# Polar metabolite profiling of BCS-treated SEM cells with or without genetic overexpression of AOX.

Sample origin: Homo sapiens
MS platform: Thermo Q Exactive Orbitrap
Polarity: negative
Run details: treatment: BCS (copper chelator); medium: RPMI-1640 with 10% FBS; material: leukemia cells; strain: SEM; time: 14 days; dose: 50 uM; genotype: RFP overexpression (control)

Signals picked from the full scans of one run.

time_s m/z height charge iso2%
501 323.997 6.4e4 - -
502 105.019 1.1e6 - -
502 182.988 1.0e6 - -
502 196.986 6.4e5 - -
502 319.031 3.5e5 - -
502 371.047 3.0e5 1 -
502 198.983 2.3e5 - -
502 214.012 1.5e5 - -
502 135.945 9.3e4 - -
502 314.025 7.2e4 - -
502 296.015 6.9e4 - -
502 382.052 6.6e4 - -
504 345.027 1.0e6 1 -
504 379.032 9.9e5 1 -
504 158.993 4.3e5 - -
504 361.022 3.0e5 - -
504 222.991 2.9e5 - -
504 384.050 2.5e5 - -
504 378.036 2.5e5 - -
504 390.048 2.5e5 - -
504 397.043 2.0e5 - -
504 344.031 2.0e5 - -
504 305.015 1.9e5 - -
504 160.025 1.6e5 - -
504 808.122 1.4e5 - -
504 132.868 1.4e5 - -
504 154.993 1.1e5 - -
504 389.055 1.0e5 - -
504 191.011 1.0e5 - -
504 333.027 1.0e5 - -
504 405.048 9.0e4 - -
504 299.022 8.9e4 - -
504 373.022 8.8e4 - -
504 365.009 8.5e4 - -
504 441.015 7.9e4 - -
504 175.013 7.7e4 - -
504 558.029 7.5e4 - -
505 358.016 1.0e5 - -
505 408.046 3.2e5 - -
505 145.051 1.7e5 - -
505 405.028 1.4e5 - -
505 202.973 9.2e4 - -
505 321.018 9.0e4 - -
505 605.042 8.8e4 1 -
505 100.004 7.1e4 - -
507 406.044 2.5e5 - -
507 239.060 1.9e5 - -
507 226.018 1.5e5 - -
507 88.040 8.2e4 - -
507 113.061 6.9e4 - -
507 394.043 6.5e4 - -
508 88.004 5.3e5 - -
508 137.024 1.1e5 - -
508 177.092 6.6e4 - -
510 579.952 8.1e4 - -
510 306.985 1.2e6 - -
510 138.986 2.6e5 - -
510 260.992 1.4e5 - -
510 350.975 1.2e5 - -
510 308.981 1.1e5 - -
510 288.970 9.7e4 - -
510 135.971 9.2e4 - -
510 217.016 8.9e4 - -
510 181.992 8.9e4 - -
510 193.008 8.9e4 - -
510 134.046 8.0e4 - -
510 84.009 8.0e4 - -
510 304.067 7.7e4 - -
510 250.144 7.0e4 - -
511 139.984 4.9e5 - -
511 664.119 4.1e5 1 -
511 74.991 1.6e5 - -
511 197.977 1.0e5 - -
511 295.885 9.6e4 - -
511 149.009 8.1e4 - -
511 138.002 7.2e4 - -
511 484.019 7.1e4 - -
511 123.902 6.8e4 - -
513 143.108 7.6e5 - -
513 578.949 3.2e5 - -
513 349.998 1.8e5 - -
513 157.087 1.7e5 - -
513 152.981 9.3e4 - -
513 305.051 7.7e4 1 -
513 372.971 7.5e4 - -
513 183.103 6.9e4 - -
514 562.954 2.8e5 - -
514 424.054 1.3e5 - -
514 297.883 9.2e4 - -
514 166.054 2.7e5 - -
514 215.033 9.5e4 - -
514 118.041 7.5e4 - -
514 231.051 7.3e4 - -
514 425.073 7.2e4 - -
514 290.088 6.7e4 - -
516 546.957 2.3e5 1 17
516 197.996 1.4e5 - -
516 123.015 1.3e5 - -
516 205.160 1.0e5 - -
516 423.057 1.0e5 - -
516 184.991 8.2e4 - -
516 163.061 8.1e4 - -
516 390.981 7.9e4 - -
516 74.025 6.7e4 - -
516 129.024 6.2e4 - -
517 343.029 9.5e4 - -
517 281.028 6.2e4 - -
518 381.031 3.6e5 - -
518 151.004 3.1e5 - -
518 95.980 2.0e5 - -
518 200.020 1.6e5 - -
518 185.987 1.6e5 - -
518 506.980 1.3e5 - -
518 280.972 1.2e5 - -
518 172.958 8.6e4 - -
518 426.056 8.3e4 - -
518 146.025 8.2e4 - -
518 423.070 7.4e4 - -
518 191.029 7.3e4 - -
518 109.041 6.6e4 - -
518 155.035 6.6e4 - -
518 366.988 6.1e4 - -
519 422.004 1.3e5 - -
519 169.015 5.4e5 1 -
519 171.066 1.5e5 - -
519 402.061 1.2e5 - -
519 185.118 8.3e4 - -
519 233.067 7.4e4 - -
519 200.986 7.0e4 - -
519 127.040 6.0e4 - -
521 108.004 1.1e5 - -
521 166.999 9.7e4 - -
521 361.040 8.9e4 - -
521 155.071 7.5e4 - -
521 100.988 7.4e4 - -
521 541.040 6.8e4 - -
521 269.248 6.3e4 - -
522 423.039 1.4e5 - -
522 118.051 7.5e5 - -
522 123.061 4.2e5 - -
522 223.028 1.8e5 - -
522 143.035 1.3e5 - -
522 197.977 1.2e5 - -
522 211.001 1.2e5 - -
522 114.019 1.2e5 - -
522 116.035 1.1e5 - -
522 131.023 1.0e5 - -
522 110.991 9.5e4 - -
522 150.002 8.7e4 - -
522 398.058 8.3e4 - -
522 441.049 8.2e4 - -
522 561.970 7.6e4 - -
522 152.035 7.1e4 - -
522 93.001 6.9e4 - -
522 129.014 6.4e4 - -
522 96.009 6.3e4 - -
522 387.078 6.3e4 - -
522 155.108 5.9e4 - -
523 308.099 8.5e5 1 2
523 395.064 2.7e5 1 -
523 337.058 2.1e5 - -
523 413.076 1.5e5 1 6
524 143.108 7.4e5 - -
524 115.076 6.9e5 - -
524 369.085 5.7e5 1 2
524 320.965 2.4e5 1 5
524 364.069 2.0e5 - -
524 269.014 1.8e5 - -
524 201.981 1.6e5 - -
524 368.088 1.4e5 - -
524 114.056 8.8e4 - -
524 215.056 8.7e4 - -
524 191.010 8.4e4 - -
524 100.004 7.9e4 - -
524 241.217 7.6e4 - -
524 336.062 7.4e4 - -
524 235.170 7.4e4 - -
524 375.078 7.0e4 - -
524 394.067 6.6e4 - -
524 173.045 6.5e4 - -
524 363.073 6.2e4 - -
525 563.949 1.2e6 1 15
525 357.068 4.8e5 - -
525 281.470 1.5e5 - -
525 349.014 1.4e5 - -
525 500.125 1.2e5 - -
525 317.049 9.5e4 - -
525 130.051 9.4e5 - -
525 338.078 8.7e5 - -
525 93.034 1.8e5 - -
525 281.248 1.0e5 - -
525 125.024 1.0e5 - -
525 311.062 9.8e4 - -
525 187.022 8.2e4 - -
525 379.050 7.7e4 - -
525 135.045 7.2e4 - -
525 274.971 7.1e4 - -
525 348.029 7.1e4 - -
525 141.092 6.9e4 - -
525 397.060 6.2e4 - -
